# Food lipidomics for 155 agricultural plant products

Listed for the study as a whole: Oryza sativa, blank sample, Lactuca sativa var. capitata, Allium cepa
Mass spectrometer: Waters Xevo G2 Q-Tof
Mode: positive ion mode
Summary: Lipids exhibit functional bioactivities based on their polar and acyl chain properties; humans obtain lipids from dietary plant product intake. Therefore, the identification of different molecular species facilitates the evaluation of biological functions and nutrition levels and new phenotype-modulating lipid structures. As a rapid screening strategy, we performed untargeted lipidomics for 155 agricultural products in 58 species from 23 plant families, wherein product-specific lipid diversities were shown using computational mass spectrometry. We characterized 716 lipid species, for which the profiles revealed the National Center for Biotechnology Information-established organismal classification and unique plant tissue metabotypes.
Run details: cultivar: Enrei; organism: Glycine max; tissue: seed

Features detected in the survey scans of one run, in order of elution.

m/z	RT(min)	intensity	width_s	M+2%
280.1619	3.57	6.9e2	8	-
101.0643	3.57	5.7e2	6	-
400.3452	3.60	2.1e3	17	-
227.1283	3.60	2.0e3	38	-
209.1135	3.60	8.7e2	17	-
478.3739	3.60	6.7e2	8	-
293.1698	3.60	5.9e2	14	-
123.0801	3.62	1.1e3	34	-
722.5061	3.62	9.1e2	5	-
976.7299	3.62	7.3e2	10	-
195.1244	3.62	7.0e2	17	-
417.3740	3.62	6.4e2	8	-
139.0484	3.62	6.3e2	12	-
670.5586	3.62	5.9e2	11	-
445.3662	3.66	1.8e3	10	-
856.5008	3.66	1.5e3	8	-
288.1842	3.66	9.9e2	14	-
119.0881	3.66	7.5e2	19	-
798.5682	3.69	1.6e3	25	-
255.1564	3.69	6.9e2	16	-
183.1368	3.69	6.5e2	26	-
253.1445	3.69	5.9e2	18	-
338.3351	3.69	5.7e2	11	-
169.0869	3.73	2.1e3	34	-
433.3676	3.73	1.2e3	7	-
798.5530	3.73	9.7e2	16	-
832.5699	3.76	1.3e3	20	-
956.7136	3.76	1.2e3	18	-
171.1483	3.76	1.0e3	26	-
185.1174	3.76	8.8e2	23	-
280.1589	3.76	7.4e2	18	-
797.5590	3.76	7.4e2	20	-
157.0844	3.76	6.6e2	9	-
243.1221	3.76	6.5e2	13	-
228.1952	3.78	1.4e3	22	-
489.4007	3.78	1.2e3	16	-
187.0980	3.78	7.0e2	12	-
225.1096	3.78	6.1e2	30	-
814.5733	3.78	5.8e2	13	-
799.5594	3.81	1.8e3	14	-
188.9585	3.81	1.7e3	59	-
785.5361	3.81	1.1e3	10	-
651.5244	3.81	7.6e2	14	-
768.5206	3.85	1.2e3	18	-
631.4944	3.92	1.6e3	12	-
760.4956	3.92	1.2e3	14	-
288.1783	3.95	6.4e2	15	-
718.5341	4.02	1.9e3	14	-
761.5298	4.02	6.0e2	14	-
184.0740	4.05	1.7e3	12	-
805.5535	4.05	1.6e3	14	-
171.1524	4.09	5.5e2	33	-
794.5778	4.13	1.3e3	22	-
812.5837	4.23	2.0e3	23	-
769.5682	4.23	9.4e2	12	-
783.4687	4.30	8.4e2	14	-
626.5367	4.34	1.2e3	10	-
757.5303	4.40	1.7e3	10	-
169.0866	4.40	1.4e3	23	-
756.5670	4.44	2.2e3	19	-
962.7576	4.44	1.4e3	14	-
229.1402	4.44	6.3e2	22	-
715.5248	4.47	1.4e3	8	-
279.1579	4.47	1.3e3	17	-
940.7154	4.50	2.2e3	20	-
253.1420	4.50	1.4e3	10	-
444.4178	4.50	8.6e2	21	-
427.3777	4.54	1.7e3	19	-
255.1599	4.54	8.4e2	29	-
787.3720	4.60	1.7e3	10	-
741.5256	4.60	1.5e3	13	-
121.1225	4.60	1.5e3	45	-
788.5075	4.60	1.3e3	12	-
918.7275	4.60	1.1e3	14	-
209.1191	4.60	9.6e2	20	-
155.1098	4.62	7.4e2	26	-
797.5856	4.65	1.4e3	8	-
151.0972	4.65	5.7e2	19	-
225.1113	4.68	7.4e2	15	-
167.1067	4.68	7.1e2	29	-
816.6186	4.68	6.0e2	17	-
211.1327	4.71	1.2e3	38	-
704.5291	4.71	8.8e2	12	-
956.7401	4.71	7.1e2	12	-
748.5767	4.74	1.3e3	18	-
229.1407	4.74	8.7e2	9	-
703.5634	4.74	8.6e2	9	-
260.1487	4.74	8.3e2	11	-
213.1099	4.74	7.8e2	14	-
141.0916	4.74	7.3e2	41	-
228.2051	4.74	7.1e2	12	-
925.7112	4.74	6.1e2	11	-
660.5540	4.77	2.1e3	8	-
445.3661	4.77	1.9e3	13	-
735.5709	4.77	1.7e3	8	-
702.5721	4.77	1.5e3	7	-
201.1104	4.77	9.6e2	11	-
205.0901	4.77	7.4e2	14	-
269.1761	4.77	5.6e2	9	-
962.7666	4.77	5.5e2	11	-
960.7411	4.80	7.7e2	10	-
267.1513	4.80	7.4e2	28	-
153.0899	4.80	6.3e2	30	-
243.1585	4.80	5.5e2	10	-
582.5057	4.83	1.8e3	5	-
732.5461	4.83	1.1e3	5	-
269.1388	4.83	9.1e2	18	-
947.6695	4.83	8.5e2	8	-
582.5127	4.84	1.4e3	10	-
195.1351	4.84	6.5e2	19	-
420.3341	4.84	6.3e2	14	-
228.1943	4.86	1.8e3	11	-
183.1027	4.86	1.6e3	28	-
420.3155	4.86	1.5e3	5	-
225.1475	4.86	6.7e2	5	-
244.1536	4.86	6.6e2	15	-
107.0705	4.86	6.2e2	15	-
740.5111	4.86	5.8e2	6	-
918.7322	4.88	2.0e3	6	-
169.0874	4.88	1.8e3	5	-
129.1032	4.88	1.6e3	19	-
165.0906	4.88	9.7e2	12	-
399.3469	4.88	8.9e2	18	-
923.7030	4.88	6.4e2	7	-
803.6611	4.89	1.0e3	5	-
802.6128	4.89	7.2e2	5	-
262.1635	4.89	6.9e2	31	-
919.7627	4.89	6.0e2	8	-
255.1611	4.90	7.6e2	13	-
213.1134	4.90	6.9e2	18	-
139.0496	4.90	6.4e2	17	-
114.0929	4.90	6.1e2	23	-
237.1717	4.90	6.1e2	12	-
413.2666	4.90	5.6e2	8	-
295.1928	4.90	5.6e2	6	-
629.4471	4.91	2.0e3	7	-
185.1183	4.91	1.2e3	27	-
922.7463	4.91	7.7e2	8	-
269.2503	4.91	6.4e2	7	-
253.1415	4.91	5.6e2	6	-
171.1034	4.93	1.1e3	15	-
696.5921	4.93	8.1e2	7	-
225.1096	4.93	5.8e2	29	-
115.0755	4.93	5.7e2	18	-
926.7412	4.94	2.2e3	5	-
227.1276	4.94	1.9e3	81	-
873.6949	4.94	1.4e3	7	-
155.1066	4.94	9.8e2	46	-
947.6862	4.94	8.9e2	5	-
288.1796	4.94	8.7e2	27	-
157.0853	4.94	6.4e2	13	-
197.1201	4.94	6.2e2	23	-
927.7438	4.96	2.1e3	7	-
958.7344	4.96	1.2e3	13	-
985.7647	4.96	7.8e2	14	-
963.6784	4.96	6.1e2	7	-
229.1074	4.96	6.0e2	27	-
337.2711	5.00	2.1e3	7	-
188.9560	5.00	1.7e3	11	-
708.5659	5.00	1.6e3	6	-
956.7094	5.00	7.4e2	9	-
246.1679	5.00	6.8e2	13	-
245.1408	5.00	6.7e2	8	-
430.3663	5.00	5.6e2	11	-
239.1273	5.03	6.9e2	18	-
371.3115	5.03	6.6e2	31	-
949.7943	5.03	6.1e2	14	-
725.4142	5.06	1.4e3	11	-
948.8036	5.06	1.0e3	12	-
229.1418	5.06	8.8e2	35	-
949.7800	5.06	7.5e2	12	-
255.1192	5.06	6.3e2	21	-
961.7514	5.09	9.3e2	18	-
759.5672	5.13	2.1e3	8	-
816.5992	5.13	1.1e3	10	-
781.5411	5.13	8.3e2	16	-
119.0896	5.13	6.5e2	17	-
187.1295	5.13	5.6e2	11	-
918.7264	5.15	2.0e3	7	-
169.0857	5.15	1.8e3	22	-
622.5388	5.15	1.7e3	5	-
947.7388	5.15	1.4e3	5	-
970.7604	5.15	1.1e3	12	-
213.1479	5.15	7.1e2	13	-
309.2201	5.15	6.9e2	19	-
187.0939	5.15	5.8e2	15	-
225.1142	5.15	5.8e2	22	-
255.1941	5.15	5.6e2	4	-
188.9596	5.17	1.7e3	43	-
183.1014	5.17	1.6e3	33	-
584.5234	5.17	1.5e3	9	-
622.5533	5.17	1.1e3	14	-
123.0813	5.17	1.0e3	18	-
179.1083	5.17	6.6e2	25	-
949.6879	5.18	1.8e3	12	-
399.3484	5.18	1.1e3	9	-
933.6965	5.18	9.7e2	8	-
934.7353	5.18	9.6e2	12	-
1020.7035	5.18	9.2e2	4	-
941.7014	5.18	9.2e2	14	-
947.6806	5.18	6.9e2	7	-
429.3774	5.19	1.7e3	25	-
197.1187	5.19	8.4e2	3	-
101.0597	5.19	8.0e2	4	-
195.1222	5.19	7.8e2	46	-
255.1574	5.19	7.8e2	35	-
167.1028	5.19	6.8e2	21	-
927.6511	5.19	6.2e2	5	-
156.1098	5.19	6.0e2	24	-
279.1594	5.20	2.0e3	66	-
951.6925	5.20	1.3e3	8	-
933.7369	5.20	8.3e2	7	-
444.3970	5.20	7.6e2	24	-
804.6299	5.20	6.5e2	9	-
903.7499	5.21	6.8e2	7	-
787.6313	5.21	6.0e2	14	-
961.7783	5.21	5.7e2	12	-
251.1858	5.24	1.4e3	53	-
960.7433	5.24	1.0e3	16	-
260.1533	5.24	9.5e2	12	-
965.7080	5.24	6.4e2	12	-
625.5510	5.26	2.0e3	10	-
151.0972	5.26	1.0e3	48	-
188.9560	5.29	1.9e3	22	-
171.1487	5.29	1.2e3	74	-
790.6287	5.29	8.0e2	17	-
953.7245	5.29	7.8e2	10	-
951.7187	5.32	2.2e3	8	-
791.6389	5.32	1.5e3	13	-
193.1447	5.32	1.0e3	34	-
950.7709	5.32	7.6e2	13	-
283.1573	5.32	7.2e2	18	-
239.1264	5.32	7.0e2	10	-
664.5846	5.35	1.9e3	12	-
970.7759	5.35	1.8e3	10	-
840.6588	5.35	1.6e3	8	-
931.7575	5.35	1.3e3	17	-
339.2872	5.35	9.8e2	10	-
144.9829	5.35	6.4e2	14	-
149.0234	5.39	2.2e3	89	-
706.5992	5.39	1.7e3	10	-
877.7200	5.43	1.6e3	9	-
752.6358	5.43	1.3e3	8	-
244.1533	5.43	7.9e2	34	-
716.5060	5.43	7.1e2	22	-
895.7371	5.43	6.7e2	12	-
874.6964	5.43	6.6e2	19	-
115.0774	5.43	6.4e2	16	-
787.6096	5.46	1.4e3	10	-
939.7430	5.46	1.2e3	7	-
139.0474	5.46	6.6e2	7	-
715.5150	5.46	5.6e2	12	-
867.6602	5.49	1.6e3	7	-
867.6915	5.49	1.5e3	8	-
940.7318	5.49	1.0e3	20	-
936.7374	5.49	6.4e2	39	-
858.6120	5.51	1.8e3	9	-
945.6571	5.51	1.7e3	12	-
662.5699	5.51	1.6e3	11	-
919.7249	5.51	1.3e3	9	-
190.9544	5.51	1.0e3	18	-
938.7519	5.51	8.5e2	10	-
229.1445	5.51	8.5e2	22	-
935.7454	5.51	6.8e2	15	-
213.1483	5.51	5.9e2	11	-
197.1522	5.51	5.8e2	23	-
197.1155	5.51	5.8e2	29	-
966.7752	5.52	1.7e3	10	-
267.1485	5.52	6.0e2	21	-
225.1520	5.52	5.8e2	11	-
228.1962	5.53	2.1e3	135	-
420.3156	5.53	1.0e3	35	-
846.6008	5.53	7.9e2	29	-
288.1789	5.53	5.6e2	22	-
251.1845	5.54	1.6e3	17	-
260.1497	5.54	7.2e2	27	-
211.1281	5.54	6.4e2	35	-
280.1614	5.54	6.4e2	15	-
591.4902	5.55	1.1e3	4	-
780.5522	5.55	8.1e2	18	-
965.7784	5.55	6.9e2	3	-
961.7615	5.55	5.8e2	13	-
190.9584	5.57	1.6e3	13	-
859.6232	5.57	1.2e3	4	-
685.2045	5.57	1.1e3	5	-
157.0863	5.57	8.1e2	27	-
185.1231	5.57	6.0e2	14	-
595.5276	5.59	1.4e3	10	-
427.3752	5.59	1.3e3	21	-
949.6711	5.59	1.3e3	16	-
371.3167	5.59	7.5e2	19	-
626.5735	5.59	7.0e2	9	-
970.7923	5.61	2.1e3	10	-
962.7206	5.61	1.3e3	15	-
919.7412	5.61	1.1e3	9	-
943.7762	5.64	6.9e2	12	-
909.7057	5.68	1.2e3	25	-
444.4033	5.68	7.3e2	13	-
209.1200	5.68	6.6e2	42	-
876.6972	5.68	6.4e2	14	-
870.6162	5.68	6.2e2	15	-
786.5882	5.72	9.8e2	13	-
906.7535	5.72	8.8e2	12	-
141.0929	5.72	7.4e2	15	-
213.1097	5.72	7.2e2	25	-
780.5416	5.72	7.1e2	9	-
888.7247	5.72	7.0e2	24	-
878.7296	5.72	6.4e2	17	-
880.7307	5.72	6.1e2	13	-
139.0495	5.72	5.7e2	12	-
788.6078	5.72	5.6e2	13	-
641.5807	5.75	1.6e3	11	-
722.6095	5.75	1.0e3	8	-
759.5703	5.75	8.4e2	38	-
891.7066	5.77	1.8e3	8	-
764.6324	5.77	1.7e3	6	-
190.9597	5.77	1.4e3	27	-
399.3432	5.77	7.9e2	40	-
211.1393	5.77	7.7e2	20	-
940.7488	5.79	2.0e3	22	-
965.7326	5.79	1.6e3	17	-
953.7362	5.79	1.4e3	6	-
915.7294	5.79	9.6e2	11	-
1043.8262	5.79	6.4e2	13	-
892.7318	5.79	5.7e2	14	-
149.9313	5.82	2.2e3	166	-
907.6901	5.82	2.2e3	23	-
986.7935	5.82	1.5e3	17	-
229.1447	5.82	7.1e2	19	-
155.1088	5.82	6.8e2	16	-
664.5815	5.85	2.0e3	9	-
966.7461	5.85	1.8e3	15	-
828.6749	5.85	1.6e3	17	-
859.6703	5.85	1.5e3	15	-
869.7089	5.85	1.5e3	9	-
868.6982	5.85	1.5e3	21	-
666.5853	5.85	1.2e3	19	-
1015.8244	5.85	9.7e2	8	-
984.7780	5.85	8.3e2	14	-
922.7438	5.85	8.1e2	27	-
829.6648	5.85	6.5e2	13	-
684.6415	5.89	1.3e3	6	-
947.7673	5.89	1.1e3	17	-
999.8050	5.93	1.4e3	10	-
957.7737	5.96	1.8e3	17	-
874.6399	5.96	5.9e2	19	-
878.7099	5.99	6.7e2	15	-
262.1632	5.99	6.2e2	24	-
923.6728	6.03	1.2e3	10	-
246.1707	6.03	7.4e2	21	-
171.1027	6.03	6.9e2	10	-
1019.8019	6.03	6.6e2	16	-
917.7663	6.06	1.5e3	16	-
883.6956	6.06	1.4e3	18	-
269.1402	6.06	1.1e3	12	-
183.0993	6.06	9.5e2	18	-
916.7662	6.06	9.3e2	14	-
968.7497	6.10	1.6e3	20	-
427.3763	6.10	1.5e3	34	-
913.6955	6.10	1.3e3	10	-
874.7020	6.13	2.0e3	14	-
874.6584	6.13	7.2e2	42	-
399.3338	6.13	7.1e2	12	-
869.7200	6.17	2.0e3	12	-
190.9567	6.20	1.7e3	21	-
918.7443	6.20	1.3e3	16	-
965.8087	6.20	6.2e2	14	-
1002.7637	6.24	2.2e3	12	-
895.7329	6.24	2.0e3	14	-
896.7373	6.24	2.0e3	10	-
960.8037	6.24	1.3e3	12	-
211.1353	6.24	9.6e2	10	-
1004.7886	6.24	8.1e2	10	-
958.8144	6.27	1.7e3	12	-
824.6543	6.27	1.0e3	10	-
1002.8219	6.27	1.0e3	10	-
964.8198	6.27	9.1e2	14	-
229.1448	6.27	6.5e2	10	-
153.0916	6.27	5.6e2	40	-
948.7530	6.30	1.2e3	19	-
183.1027	6.30	9.5e2	46	-
966.7862	6.34	7.4e2	8	-
927.7598	6.38	2.0e3	16	-
1026.8181	6.38	1.6e3	32	-
847.7142	6.38	1.3e3	10	-
849.7181	6.38	7.8e2	12	-
994.8175	6.38	7.4e2	18	-
155.1079	6.38	6.5e2	31	-
782.5622	6.41	1.1e3	21	-
784.5779	6.41	9.0e2	20	-
420.3185	6.41	8.6e2	12	-
193.1462	6.41	8.1e2	50	-
255.1597	6.41	8.1e2	25	-
1048.8267	6.41	5.7e2	18	-
873.7272	6.44	2.1e3	10	-
882.7180	6.44	2.1e3	17	-
951.6795	6.44	1.1e3	33	-
979.8540	6.44	1.0e3	17	-
444.4001	6.44	8.6e2	26	-
171.1019	6.44	8.1e2	16	-
